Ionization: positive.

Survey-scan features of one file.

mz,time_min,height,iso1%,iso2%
240.099,6.17,7.0e3,-,-
597.280,6.17,6.6e3,30,-
336.221,6.17,4.4e3,-,-
534.293,6.17,3.4e3,-,-
309.624,6.17,1.1e4,30,-
340.321,6.17,6.0e3,-,-
301.634,6.17,4.6e3,36,-
515.271,6.17,3.6e3,29,-
564.311,6.17,3.4e3,42,-
255.942,6.20,1.1e4,-,-
369.350,6.21,2.7e4,-,-
184.002,6.21,1.1e4,-,-
301.074,6.21,3.9e3,-,-
125.085,6.21,4.9e3,-,-
412.339,6.22,6.2e3,-,-
332.329,6.22,5.8e3,-,-
412.343,6.23,6.2e3,-,-
218.151,6.23,3.7e3,-,-
303.231,6.24,7.1e3,25,-
229.142,6.24,4.1e3,-,-
504.308,6.24,1.2e4,23,-
398.328,6.24,4.2e3,24,-
231.907,6.25,5.2e3,-,-
801.495,6.25,4.0e3,47,-
796.537,6.25,1.5e4,44,11
217.104,6.25,4.2e3,-,-
272.933,6.26,7.0e3,-,-
757.468,6.26,1.7e4,36,-
292.655,6.26,1.7e4,38,-
255.945,6.26,1.1e4,-,-
568.336,6.26,5.7e3,28,-
316.229,6.27,1.2e4,-,-
548.295,6.27,3.5e3,30,-
146.979,6.27,3.3e3,-,-
336.309,6.27,1.8e4,17,-
329.209,6.27,7.9e3,-,-
401.288,6.27,6.8e3,-,-
375.205,6.27,5.9e3,21,-
282.903,6.27,3.3e3,-,-
492.240,6.28,1.8e4,19,-
380.335,6.28,1.2e4,22,-
151.097,6.28,8.0e3,-,-
255.628,6.28,7.2e3,-,-
691.461,6.28,5.4e3,-,-
352.305,6.28,4.7e3,25,-
538.242,6.28,4.5e3,-,-
729.419,6.28,3.7e3,-,-
165.105,6.28,3.6e3,-,-
736.515,6.28,3.2e3,35,-
436.282,6.28,2.5e4,21,-
449.195,6.28,1.4e4,22,-
454.509,6.28,8.4e3,-,-
490.223,6.28,4.5e3,-,-
729.411,6.28,3.8e3,-,-
229.142,6.28,3.6e3,-,-
246.623,6.29,2.7e4,28,-
692.487,6.29,4.2e3,38,-
397.291,6.29,9.9e3,21,-
664.723,6.29,6.7e3,-,-
685.391,6.29,5.8e3,33,-
450.357,6.30,2.3e4,26,-
494.290,6.30,2.3e4,51,-
647.433,6.30,1.0e4,-,-
105.110,6.30,5.6e3,-,-
513.263,6.30,5.1e3,53,-
987.565,6.30,4.4e3,49,-
302.633,6.30,4.1e3,-,-
603.298,6.31,2.7e4,22,11
280.174,6.31,2.5e4,-,-
177.957,6.31,1.3e4,-,-
259.658,6.31,1.3e4,47,-
586.303,6.31,9.1e3,32,-
482.735,6.31,5.7e3,48,-
619.265,6.31,5.4e3,42,-
664.246,6.31,4.7e3,-,-
343.195,6.31,4.4e3,38,-
576.278,6.31,4.0e3,-,-
296.623,6.31,3.8e3,-,-
311.620,6.31,3.5e3,48,-
681.229,6.31,3.3e3,-,-
356.528,6.31,2.6e4,54,-
518.732,6.31,2.6e4,-,-
184.073,6.31,2.4e4,-,-
524.298,6.31,2.4e4,37,-
564.313,6.31,2.2e4,31,-
765.978,6.31,2.0e4,88,-
267.943,6.31,1.9e4,-,-
289.177,6.31,1.7e4,21,-
496.973,6.31,1.7e4,-,-
599.436,6.31,1.5e4,27,-
557.799,6.31,1.5e4,49,-
269.647,6.31,1.4e4,-,-
498.088,6.31,1.2e4,-,-
318.117,6.31,1.1e4,-,-
277.665,6.31,1.0e4,20,-
797.476,6.31,1.0e4,83,-
602.272,6.31,1.0e4,-,-
565.785,6.31,9.9e3,20,-
515.545,6.31,9.8e3,-,-
374.188,6.31,9.4e3,40,-
754.991,6.31,8.7e3,85,-
805.462,6.31,8.2e3,86,-
351.202,6.31,8.2e3,62,-
534.787,6.31,7.8e3,27,-
297.146,6.31,6.8e3,41,-
665.257,6.31,6.7e3,33,-
557.289,6.31,6.1e3,-,-
517.313,6.31,5.6e3,39,-
524.799,6.31,5.3e3,53,-
595.261,6.31,5.1e3,38,-
664.239,6.31,5.0e3,-,-
342.335,6.31,4.8e3,-,-
522.797,6.31,4.7e3,-,-
268.318,6.31,4.5e3,-,-
570.264,6.31,4.4e3,-,-
291.616,6.31,4.3e3,-,-
148.532,6.31,4.3e3,-,-
503.351,6.31,4.2e3,-,-
304.610,6.31,3.9e3,-,-
159.947,6.31,3.7e3,-,-
521.636,6.31,3.4e3,83,-
296.060,6.31,3.4e3,-,-
136.931,6.31,3.4e3,-,-
648.273,6.31,3.2e3,-,-
301.634,6.32,2.0e4,39,-
620.690,6.32,1.1e4,-,-
366.335,6.32,1.0e4,27,-
258.643,6.32,9.9e3,-,-
277.669,6.32,9.8e3,-,-
475.214,6.32,9.2e3,-,-
502.013,6.32,7.5e3,140,-
297.151,6.32,7.0e3,-,-
289.675,6.32,5.8e3,-,-
566.297,6.32,5.7e3,-,-
529.304,6.32,5.1e3,-,-
321.182,6.32,5.0e3,-,-
788.977,6.32,4.8e3,113,-
327.121,6.32,4.0e3,-,-
326.112,6.32,3.8e3,49,-
140.542,6.32,3.5e3,-,-
298.144,6.32,3.3e3,-,-
564.770,6.32,3.2e3,-,-
603.293,6.32,2.6e4,23,-
603.410,6.32,1.2e4,-,-
318.617,6.32,1.0e4,-,-
641.363,6.32,6.6e3,37,-
319.128,6.32,3.7e3,-,-
618.247,6.33,6.1e3,-,-
302.638,6.33,4.4e3,-,-
604.432,6.33,9.3e3,-,-
528.320,6.34,2.2e4,44,-
559.384,6.34,2.0e4,-,-
576.655,6.34,1.8e4,-,-
240.099,6.34,7.3e3,-,-
272.666,6.34,9.1e3,44,-
570.353,6.34,6.0e3,35,-
299.169,6.34,5.7e3,-,-
629.316,6.34,3.6e3,-,-
485.262,6.34,3.5e3,-,-
522.586,6.35,2.0e4,-,-
606.307,6.35,1.6e4,29,-
560.411,6.35,1.2e4,30,-
314.643,6.35,3.9e3,31,-
323.138,6.35,3.3e3,-,-
515.356,6.35,2.3e4,-,-
532.618,6.35,1.7e4,-,-
365.134,6.35,1.0e4,26,-
553.312,6.35,9.6e3,28,-
322.631,6.35,8.7e3,-,-
424.341,6.35,6.8e3,26,-
623.296,6.35,5.0e3,-,-
555.290,6.35,3.3e3,-,-
233.190,6.36,3.2e3,-,-
422.323,6.36,2.2e4,22,-
399.251,6.36,1.8e4,-,-
516.385,6.36,1.6e4,28,-
509.285,6.36,8.4e3,27,-
488.583,6.36,8.2e3,-,-
400.808,6.37,1.7e4,-,-
401.812,6.37,8.1e3,-,-
341.267,6.37,6.3e3,22,-
472.360,6.37,2.6e4,23,-
435.305,6.37,5.6e3,57,-
437.197,6.37,4.8e3,-,-
255.144,6.37,4.6e3,-,-
121.064,6.37,3.6e3,-,-
428.330,6.38,2.1e4,23,-
405.465,6.38,1.3e4,-,-
384.306,6.38,8.5e3,-,-
465.259,6.38,7.4e3,24,-
449.503,6.38,4.0e3,-,-
271.154,6.38,1.1e4,17,-
239.966,6.38,7.3e3,-,-
356.278,6.38,6.7e3,-,-
272.936,6.38,6.4e3,-,-
315.179,6.38,5.5e3,-,-
377.210,6.38,3.9e3,27,-
317.210,6.39,2.2e4,20,-
408.290,6.39,6.0e3,33,-
227.127,6.39,3.9e3,-,-
